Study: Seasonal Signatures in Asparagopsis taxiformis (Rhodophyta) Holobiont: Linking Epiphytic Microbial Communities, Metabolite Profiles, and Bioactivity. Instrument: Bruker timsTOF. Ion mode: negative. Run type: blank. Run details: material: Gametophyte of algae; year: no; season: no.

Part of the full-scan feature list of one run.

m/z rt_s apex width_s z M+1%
162.960 191 1.3e3 8 - -
235.905 208 1.4e3 28 - -
198.954 212 1.4e3 7 - -
346.848 216 1.4e3 29 - -
246.930 218 1.2e3 7 - -
352.864 220 1.5e3 8 - -
134.924 220 1.3e3 23 - -
308.884 221 1.5e3 24 - -
264.908 221 1.2e3 8 - -
414.849 224 1.3e3 12 - -
410.826 226 1.2e3 5 - -
255.233 228 1.4e3 35 - -
114.934 229 1.4e3 9 - -
450.819 235 1.3e3 21 - -
264.909 235 1.2e3 7 - -
142.996 235 1.1e3 6 - -
134.924 239 1.3e3 6 - -
246.930 244 1.4e3 24 - -
184.968 244 1.1e3 7 - -
416.900 254 1.4e3 15 - -
118.927 259 1.1e3 9 - -
401.001 262 1.1e3 8 - -
195.906 263 1.1e3 12 - -
416.900 264 1.2e3 6 - -
323.034 264 1.2e3 7 - -
279.070 265 1.5e3 10 - -
246.943 265 1.3e3 17 - -
488.960 266 1.4e3 13 - -
262.908 279 1.4e3 12 - -
562.799 280 1.2e3 22 - -
253.094 281 1.1e3 6 - -
246.931 282 1.2e3 8 - -
458.829 288 1.5e3 27 - -
354.860 308 1.2e3 7 - -
261.060 309 1.3e3 17 - -
345.209 311 1.3e3 4 - -
221.155 319 1.4e3 10 - -
444.142 319 1.3e3 12 - -
295.228 326 1.5e3 5 - -
575.204 326 1.4e3 20 - -
445.142 337 1.4e3 28 - -
489.208 342 1.4e3 25 - -
490.271 344 1.4e3 24 - -
325.257 352 1.5e3 35 - -
344.270 354 1.5e3 29 - -
525.191 354 1.2e3 13 - -
331.269 358 1.2e3 14 - -
118.969 366 1.2e3 11 - -
716.602 369 1.3e3 22 - -
471.272 371 1.4e3 42 - -
221.155 373 1.2e3 18 - -
517.291 375 1.5e3 29 - -
470.288 375 1.4e3 19 - -
456.271 375 1.3e3 24 - -
915.600 377 1.4e3 15 - -
545.210 377 1.3e3 11 - -
214.835 381 1.4e3 36 - -
481.302 381 1.4e3 18 - -
527.253 381 1.2e3 19 - -
241.075 384 1.4e3 33 - -
705.576 384 1.2e3 16 - -
392.312 386 1.4e3 24 - -
552.364 386 1.4e3 20 - -
240.908 395 1.4e3 10 - -
100.968 395 1.4e3 7 - -
314.894 396 1.3e3 7 - -
413.253 397 1.4e3 7 - -
549.200 397 1.3e3 6 - -
135.895 397 1.1e3 10 - -
489.203 403 1.1e3 7 - -
575.204 406 1.1e3 6 - -
156.921 411 1.3e3 8 - -
238.870 415 1.3e3 6 - -
498.820 419 1.5e3 8 - -
428.852 422 1.5e3 34 - -
693.763 423 1.4e3 9 - -
641.778 424 1.3e3 12 - -
395.851 425 1.2e3 11 - -
567.803 425 1.1e3 12 - -
652.789 426 1.4e3 17 - -
351.890 427 1.4e3 13 - -
629.787 429 1.4e3 14 - -
402.870 430 1.5e3 35 - -
534.816 431 1.4e3 22 - -
670.758 431 1.4e3 28 - -
291.896 438 1.3e3 17 - -
534.814 443 1.2e3 9 - -
450.840 449 1.3e3 7 - -
348.888 451 1.4e3 21 - -
304.902 453 1.2e3 14 - -
255.233 461 1.4e3 37 - -
470.838 462 1.2e3 8 - -
401.870 470 1.3e3 16 - -
196.904 474 1.1e3 13 - -
381.869 479 1.3e3 8 - -
416.899 481 1.2e3 4 - -
118.951 482 1.4e3 23 - -
361.870 490 1.2e3 9 - -
138.911 503 1.4e3 20 - -
556.801 503 1.1e3 11 - -
